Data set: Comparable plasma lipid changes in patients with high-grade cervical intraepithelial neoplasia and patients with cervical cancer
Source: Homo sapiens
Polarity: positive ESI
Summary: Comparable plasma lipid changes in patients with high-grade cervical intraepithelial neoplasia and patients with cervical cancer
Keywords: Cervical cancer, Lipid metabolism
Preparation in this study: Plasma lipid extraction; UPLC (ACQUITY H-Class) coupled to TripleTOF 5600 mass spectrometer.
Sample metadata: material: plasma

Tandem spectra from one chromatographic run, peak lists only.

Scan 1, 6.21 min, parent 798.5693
mz:184.067 int:70, mz:780.539 int:182, mz:780.555 int:356, mz:780.567 int:140, mz:798.567 int:999, mz:798.579 int:713

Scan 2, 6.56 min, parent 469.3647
mz:105.073 int:42, mz:172.111 int:42, mz:409.289 int:42, mz:469.358 int:999, mz:469.371 int:693

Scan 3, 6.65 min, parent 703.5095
mz:518.354 int:230, mz:659.789 int:115, mz:703.510 int:999

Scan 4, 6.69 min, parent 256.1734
mz:84.079 int:93, mz:89.059 int:145, mz:127.079 int:93, mz:133.082 int:191, mz:177.105 int:93, mz:239.138 int:238, mz:239.142 int:621, mz:239.146 int:999, mz:239.153 int:574, mz:256.176 int:285

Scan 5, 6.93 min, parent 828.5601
mz:810.583 int:64, mz:828.554 int:697, mz:828.562 int:999

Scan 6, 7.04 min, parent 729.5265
mz:149.020 int:40, mz:667.856 int:40, mz:667.977 int:40, mz:668.093 int:40, mz:685.216 int:40, mz:685.716 int:40, mz:685.849 int:40, mz:727.280 int:81, mz:729.523 int:999

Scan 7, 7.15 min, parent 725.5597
mz:725.403 int:78, mz:725.479 int:117, mz:725.502 int:117, mz:725.510 int:242, mz:725.529 int:476, mz:725.540 int:601, mz:725.548 int:796, mz:725.563 int:999, mz:725.574 int:640, mz:725.582 int:515, mz:725.590 int:640, mz:725.609 int:242, mz:725.826 int:78, mz:726.008 int:117, mz:726.024 int:203, mz:726.043 int:242

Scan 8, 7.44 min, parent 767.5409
mz:184.077 int:40, mz:675.139 int:40, mz:684.654 int:40, mz:767.530 int:999, mz:767.542 int:955

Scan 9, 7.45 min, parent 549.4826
mz:532.407 int:128, mz:540.901 int:198, mz:541.390 int:128, mz:549.481 int:999

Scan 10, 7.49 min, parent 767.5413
mz:184.068 int:48, mz:662.689 int:48, mz:663.839 int:48, mz:664.145 int:48, mz:677.553 int:48, mz:679.997 int:48, mz:685.169 int:48, mz:687.775 int:48, mz:693.471 int:48, mz:767.534 int:743, mz:767.546 int:999

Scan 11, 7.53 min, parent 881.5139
mz:621.483 int:45, mz:821.477 int:70, mz:878.927 int:45, mz:881.501 int:548, mz:881.514 int:523, mz:881.522 int:999

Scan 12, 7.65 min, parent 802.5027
mz:723.556 int:112, mz:740.483 int:174, mz:754.552 int:112, mz:802.496 int:763, mz:802.504 int:999

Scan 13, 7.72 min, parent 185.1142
mz:58.070 int:49, mz:84.083 int:98, mz:108.079 int:98, mz:126.093 int:98, mz:167.966 int:49, mz:170.095 int:49, mz:185.115 int:999

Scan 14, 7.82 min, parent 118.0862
mz:58.067 int:141, mz:58.074 int:91, mz:58.078 int:91, mz:59.075 int:141, mz:72.083 int:141, mz:86.097 int:420, mz:86.100 int:324, mz:86.107 int:91, mz:100.119 int:141, mz:101.117 int:91, mz:101.124 int:91, mz:118.085 int:999

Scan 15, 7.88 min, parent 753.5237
mz:194.144 int:27, mz:489.861 int:27, mz:692.031 int:27, mz:692.169 int:27, mz:753.518 int:680, mz:753.526 int:999

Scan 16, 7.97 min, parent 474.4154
mz:59.063 int:174, mz:416.343 int:132, mz:416.349 int:174, mz:416.355 int:349, mz:416.361 int:391, mz:416.367 int:302, mz:416.375 int:476, mz:416.384 int:174, mz:474.412 int:693, mz:474.422 int:999

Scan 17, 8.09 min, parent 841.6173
mz:780.551 int:234, mz:782.581 int:125, mz:783.542 int:621, mz:783.554 int:999, mz:783.562 int:718, mz:783.577 int:544, mz:783.585 int:358, mz:783.597 int:163, mz:841.614 int:952

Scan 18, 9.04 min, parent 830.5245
mz:759.572 int:77, mz:772.567 int:120, mz:772.618 int:77, mz:830.515 int:999, mz:830.523 int:559

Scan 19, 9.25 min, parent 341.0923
mz:59.066 int:34, mz:298.138 int:72, mz:341.090 int:999, mz:341.095 int:958

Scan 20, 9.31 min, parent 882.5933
mz:605.531 int:517, mz:605.549 int:378, mz:865.552 int:348, mz:865.561 int:557, mz:865.573 int:520, mz:865.586 int:517, mz:882.587 int:999, mz:882.599 int:570

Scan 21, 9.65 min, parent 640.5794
mz:133.092 int:32, mz:283.259 int:32, mz:610.713 int:32, mz:614.563 int:32, mz:623.513 int:63, mz:640.577 int:702, mz:640.584 int:999

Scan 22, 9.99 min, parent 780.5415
mz:753.583 int:102, mz:754.600 int:102, mz:773.588 int:102, mz:775.566 int:102, mz:775.594 int:158, mz:776.594 int:158, mz:780.536 int:999, mz:780.548 int:845

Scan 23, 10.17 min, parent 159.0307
mz:98.974 int:703, mz:98.977 int:999, mz:98.981 int:548, mz:159.027 int:296, mz:159.035 int:344

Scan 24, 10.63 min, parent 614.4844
mz:183.204 int:57, mz:356.069 int:57, mz:554.971 int:57, mz:570.785 int:57, mz:579.351 int:57, mz:592.246 int:57, mz:595.610 int:57, mz:596.545 int:57, mz:597.442 int:57, mz:597.467 int:114, mz:597.515 int:57, mz:612.283 int:57, mz:614.481 int:999, mz:614.491 int:468

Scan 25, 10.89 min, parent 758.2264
mz:184.068 int:999, mz:734.561 int:755

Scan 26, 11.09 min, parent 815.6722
mz:757.601 int:885, mz:757.613 int:759, mz:757.621 int:999, mz:757.636 int:297, mz:757.648 int:354, mz:815.669 int:645, mz:815.677 int:645

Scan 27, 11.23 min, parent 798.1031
mz:786.564 int:351, mz:786.580 int:639, mz:786.595 int:803, mz:786.603 int:999, mz:786.623 int:292, mz:787.586 int:512, mz:787.598 int:413, mz:787.618 int:385, mz:798.097 int:676, mz:798.109 int:319

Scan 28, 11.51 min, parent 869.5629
mz:786.547 int:175, mz:786.607 int:272, mz:811.596 int:535, mz:869.555 int:999, mz:869.568 int:999

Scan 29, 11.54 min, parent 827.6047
mz:769.542 int:124, mz:769.554 int:204, mz:769.566 int:164, mz:827.594 int:623, mz:827.606 int:999, mz:827.615 int:583

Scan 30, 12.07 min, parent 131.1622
mz:55.057 int:36, mz:58.080 int:36, mz:60.051 int:36, mz:73.070 int:36, mz:74.095 int:36, mz:74.101 int:36, mz:75.106 int:36, mz:88.118 int:36, mz:89.038 int:36, mz:89.072 int:36, mz:89.114 int:36, mz:91.053 int:36, mz:131.162 int:999

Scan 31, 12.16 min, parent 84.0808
mz:55.056 int:48, mz:84.083 int:999

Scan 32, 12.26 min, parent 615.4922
mz:615.168 int:87, mz:615.319 int:87, mz:615.399 int:87, mz:615.438 int:314, mz:615.448 int:497, mz:615.455 int:362, mz:615.462 int:999, mz:615.480 int:956, mz:615.490 int:956, mz:615.508 int:868, mz:615.574 int:87, mz:615.925 int:87, mz:615.946 int:135, mz:615.960 int:310

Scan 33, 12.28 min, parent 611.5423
mz:311.255 int:136, mz:312.258 int:136, mz:339.296 int:136, mz:340.289 int:136, mz:356.064 int:136, mz:576.495 int:311, mz:576.502 int:539, mz:576.509 int:359, mz:576.519 int:311, mz:594.505 int:223, mz:611.536 int:999, mz:611.550 int:675

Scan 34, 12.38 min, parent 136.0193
mz:74.064 int:51, mz:77.041 int:51, mz:88.029 int:51, mz:91.053 int:51, mz:93.061 int:51, mz:106.066 int:51, mz:118.072 int:51, mz:118.097 int:51, mz:119.080 int:51, mz:119.093 int:51, mz:136.015 int:263, mz:136.019 int:999, mz:136.022 int:839

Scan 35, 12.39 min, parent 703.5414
mz:177.109 int:51, mz:703.541 int:999

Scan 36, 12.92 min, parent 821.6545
mz:762.621 int:92, mz:763.577 int:359, mz:763.585 int:408, mz:763.593 int:762, mz:763.601 int:999, mz:763.612 int:635, mz:763.624 int:364, mz:763.632 int:272, mz:821.651 int:916

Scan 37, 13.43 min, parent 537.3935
mz:281.055 int:182, mz:520.127 int:226, mz:537.388 int:999, mz:537.398 int:919

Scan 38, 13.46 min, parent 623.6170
mz:59.061 int:113, mz:59.066 int:73, mz:623.611 int:999, mz:623.622 int:882

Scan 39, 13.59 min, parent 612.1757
mz:595.489 int:135, mz:610.585 int:135, mz:612.175 int:999

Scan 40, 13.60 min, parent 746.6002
mz:86.093 int:51, mz:746.598 int:999, mz:746.605 int:681

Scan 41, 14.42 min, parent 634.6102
mz:616.563 int:96, mz:616.588 int:610, mz:616.595 int:619, mz:616.602 int:999, mz:616.609 int:454, mz:616.620 int:320, mz:634.607 int:716, mz:634.618 int:809

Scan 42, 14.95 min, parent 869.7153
mz:869.506 int:144, mz:869.564 int:109, mz:869.589 int:109, mz:869.610 int:144, mz:869.635 int:480, mz:869.652 int:999, mz:869.660 int:708, mz:869.672 int:817, mz:869.681 int:750, mz:869.693 int:558, mz:869.706 int:694, mz:869.718 int:631, mz:869.727 int:477, mz:869.747 int:301, mz:869.764 int:109

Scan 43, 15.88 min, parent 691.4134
mz:301.133 int:212, mz:301.140 int:245, mz:301.145 int:212, mz:413.254 int:552, mz:413.262 int:737, mz:691.408 int:999, mz:691.415 int:934, mz:691.423 int:686

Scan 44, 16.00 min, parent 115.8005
mz:72.083 int:60, mz:74.099 int:999

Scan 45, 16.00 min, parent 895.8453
mz:309.072 int:53, mz:895.836 int:662, mz:895.844 int:999

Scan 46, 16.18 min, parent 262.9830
mz:104.992 int:187, mz:104.995 int:243, mz:132.143 int:140, mz:262.982 int:999

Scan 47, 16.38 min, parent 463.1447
mz:179.024 int:366, mz:430.091 int:366, mz:446.110 int:910, mz:446.116 int:999, mz:446.122 int:999, mz:446.131 int:731, mz:446.140 int:544, mz:463.139 int:731, mz:463.145 int:820, mz:463.151 int:999

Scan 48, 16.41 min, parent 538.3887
mz:281.044 int:131, mz:505.110 int:202, mz:521.128 int:202, mz:538.382 int:464, mz:538.389 int:999

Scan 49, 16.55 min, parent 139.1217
mz:56.049 int:49, mz:56.054 int:49, mz:79.052 int:49, mz:80.945 int:49, mz:83.051 int:98, mz:91.054 int:49, mz:97.069 int:49, mz:97.079 int:98, mz:98.099 int:49, mz:98.985 int:49, mz:111.038 int:49, mz:120.983 int:49, mz:121.102 int:49, mz:139.122 int:999

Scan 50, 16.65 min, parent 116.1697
mz:72.082 int:59, mz:74.099 int:999

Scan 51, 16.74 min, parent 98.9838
mz:54.986 int:430, mz:54.993 int:430, mz:54.997 int:139, mz:55.008 int:139, mz:56.982 int:139, mz:57.078 int:139, mz:58.063 int:139, mz:58.067 int:139, mz:81.079 int:139, mz:82.032 int:139, mz:98.982 int:999, mz:98.986 int:721
